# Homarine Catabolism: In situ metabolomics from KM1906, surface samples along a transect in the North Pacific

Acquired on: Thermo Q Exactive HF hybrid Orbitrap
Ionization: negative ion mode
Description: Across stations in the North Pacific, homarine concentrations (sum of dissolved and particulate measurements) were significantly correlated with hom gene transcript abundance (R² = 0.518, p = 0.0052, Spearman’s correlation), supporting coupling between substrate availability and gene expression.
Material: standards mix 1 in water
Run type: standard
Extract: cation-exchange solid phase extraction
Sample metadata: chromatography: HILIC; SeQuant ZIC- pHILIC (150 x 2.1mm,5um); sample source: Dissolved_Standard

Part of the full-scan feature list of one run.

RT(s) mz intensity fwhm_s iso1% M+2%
394 122.967 1.2e5 41 - -
394 310.902 1.1e5 31 - -
394 111.019 1.0e5 20 - -
394 188.093 9.1e4 45 - -
394 96.008 8.9e4 8 - -
394 206.046 7.5e4 29 - -
394 61.036 7.2e4 12 - -
394 216.921 4.8e4 7 - -
395 194.939 2.9e5 31 - -
395 61.001 2.6e5 15 - -
395 234.932 1.2e5 29 - -
395 168.050 9.9e4 26 - -
395 167.057 9.1e4 32 - -
395 156.954 8.9e4 12 - -
395 258.921 8.6e4 60 - -
396 188.939 1.3e5 20 - -
396 272.883 4.7e4 14 - -
396 123.965 4.0e4 13 - -
398 157.011 6.5e4 12 - -
399 134.972 7.0e4 34 - -
400 215.083 7.9e4 10 - -
400 166.957 7.6e4 11 - -
401 336.899 8.1e4 56 - -
401 195.906 7.8e4 38 - -
402 249.970 6.7e4 58 - -
402 114.933 6.4e4 33 - -
403 61.036 8.7e4 19 - -
403 129.055 3.8e4 10 - -
404 132.056 2.0e5 7 - -
404 174.954 1.7e5 58 - -
404 170.996 6.3e4 59 - -
407 138.066 7.0e4 7 - -
407 90.970 6.6e4 18 - -
408 266.032 5.4e4 5 - -
411 91.029 2.6e5 4 - -
411 145.051 2.2e5 7 - -
411 92.024 1.9e5 5 - -
411 120.056 1.1e5 6 - -
411 121.051 1.1e5 8 - -
411 163.062 9.3e4 9 - -
411 238.128 6.6e4 6 - -
414 204.088 1.1e5 33 - -
414 245.045 5.7e4 7 - -
415 349.111 6.8e4 21 - -
416 168.033 1.2e5 24 - -
416 180.942 7.3e4 12 - -
416 97.947 6.2e4 10 - -
417 120.056 2.6e5 15 - -
417 68.013 2.6e5 6 - -
417 136.051 2.3e5 7 - -
417 123.055 2.1e5 10 - -
417 82.029 2.1e5 3 - -
417 86.024 1.5e5 6 - -
417 124.051 1.3e5 11 - -
417 356.015 9.5e4 18 - -
417 110.975 9.0e4 27 - -
417 533.071 7.6e4 6 - -
418 93.019 1.0e5 14 - -
418 157.007 8.2e4 4 - -
419 427.106 1.4e5 19 - -
419 449.089 8.3e4 19 - -
420 215.083 7.4e4 12 - -
421 165.022 1.1e5 25 - -
421 112.998 9.9e4 18 - -
421 266.032 6.8e4 9 - -
422 91.029 2.9e5 14 - -
422 105.045 1.9e5 4 - -
422 212.131 1.6e5 21 - -
423 61.115 1.7e5 18 - -
423 134.035 1.6e5 19 - -
423 95.024 1.2e5 12 - -
423 99.019 1.0e5 12 - -
423 111.055 9.3e4 14 - -
423 79.956 9.0e4 21 - -
423 100.039 6.1e4 10 - -
424 131.090 1.6e5 20 - -
424 77.968 9.7e4 53 - -
424 122.071 6.1e4 16 - -
424 157.011 8.1e4 14 - -
424 164.035 7.5e4 21 - -
424 170.996 7.4e4 21 - -
424 221.154 7.3e4 13 - -
425 158.934 2.0e5 32 - -
425 227.038 1.2e5 24 - -
425 135.035 9.5e4 31 - -
425 88.039 7.8e4 26 - -
426 173.957 2.5e5 58 - -
426 224.906 1.0e5 33 - -
426 169.098 8.3e4 60 - -
427 212.236 2.4e5 17 - -
427 134.972 8.6e4 20 - -
427 115.039 7.9e4 125 - -
427 238.128 6.1e4 18 - -
428 211.911 2.3e5 9 - -
428 188.939 1.0e5 21 - -
428 63.961 8.3e4 42 - -
428 227.202 6.1e4 8 - -
428 337.907 6.1e4 8 - -
429 304.053 9.2e4 24 - -
429 93.019 5.5e4 6 - -
431 95.975 9.5e4 62 - -
431 122.967 8.6e4 23 - -
431 90.970 7.7e4 15 - -
431 168.050 7.1e4 17 - -
431 249.970 5.9e4 6 - -
432 118.040 1.0e5 6 - -
432 65.997 8.7e4 10 - -
432 156.943 7.6e4 5 - -
432 117.018 6.4e4 45 - -
433 166.957 4.4e4 7 - -
434 211.277 1.8e5 5 - -
434 320.012 7.7e4 21 - -
434 258.921 6.0e4 9 - -
434 293.176 5.7e4 5 - -
435 212.017 1.9e5 88 - -
435 162.959 1.1e5 23 - -
435 61.036 7.3e4 14 - -
437 171.138 7.0e4 13 - -
439 212.133 1.3e5 57 - -
439 239.988 1.3e5 31 - -
439 146.097 7.3e4 19 - -
440 328.976 3.0e5 29 - -
440 61.027 6.9e4 7 - -
442 227.036 1.1e5 57 - -
443 112.016 1.3e5 22 - -
443 311.028 8.4e4 12 - -
443 151.039 7.1e4 13 - -
444 148.051 8.0e4 10 - -
444 78.966 7.4e4 32 - -
444 131.035 7.2e4 10 - -
444 134.035 7.1e4 10 - -
445 283.630 7.9e4 32 - -
445 111.055 5.8e4 11 - -
445 163.062 5.4e4 10 - -
446 264.109 1.4e5 21 - -
446 336.328 8.2e4 45 - -
446 216.984 8.0e4 14 - -
446 406.953 6.4e4 13 - -
446 124.025 5.1e4 13 - -
447 145.051 1.5e5 13 - -
447 171.067 8.9e4 11 - -
447 87.008 5.6e4 10 - -
448 176.991 2.6e5 19 - -
448 160.097 1.0e5 15 - -
449 202.108 1.1e5 25 - -
449 204.088 9.0e4 22 - -
450 348.092 1.0e5 24 - -
451 158.118 8.2e4 16 - -
451 88.039 6.5e4 12 - -
452 337.907 1.1e5 13 - -
452 171.138 8.2e4 10 - -
452 178.071 2.9e5 22 - -
453 116.071 2.1e5 22 - -
453 61.036 1.0e5 22 - -
455 217.010 9.1e4 24 - -
456 306.035 5.7e4 6 - -
457 188.036 5.7e4 20 - -
459 206.163 6.1e4 6 - -
461 92.024 2.0e5 18 - -
461 65.013 1.9e5 10 - -
461 120.056 1.5e5 10 - -
461 212.240 1.4e5 4 - -
461 227.058 1.0e5 10 - -
461 134.035 1.0e5 21 - -
461 149.046 9.1e4 21 - -
461 107.024 9.0e4 20 - -
461 124.051 7.0e4 19 - -
462 145.051 2.4e5 15 - -
462 82.029 2.0e5 11 - -
462 66.009 6.8e4 6 - -
462 117.018 6.5e4 19 - -
462 93.008 6.3e4 9 - -
462 146.024 5.6e4 16 - -
464 82.040 2.4e5 11 - -
464 163.062 1.5e5 14 - -
464 136.051 1.4e5 7 - -
464 148.051 1.4e5 8 - -
464 107.043 1.4e5 14 - -
464 81.045 1.3e5 11 - -
464 157.051 1.1e5 11 - -
464 111.055 1.0e5 14 - -
464 138.066 1.0e5 17 - -
464 95.024 9.8e4 6 - -
464 110.035 8.3e4 15 - -
464 283.630 7.4e4 19 - -
464 133.051 7.4e4 13 - -
464 293.176 7.0e4 7 - -
464 186.078 6.4e4 13 - -
464 123.901 5.6e4 23 - -
465 239.140 1.1e5 36 - -
466 105.045 1.3e5 16 - -
466 121.051 1.3e5 16 - -
466 129.032 6.8e4 15 - -
466 150.039 4.4e4 9 - -
467 322.009 1.8e5 19 - -
467 299.069 1.1e5 15 - -
467 303.001 1.0e5 15 - -
467 171.139 8.8e4 21 - -
467 134.046 6.9e4 7 - -
467 339.124 6.7e4 5 - -
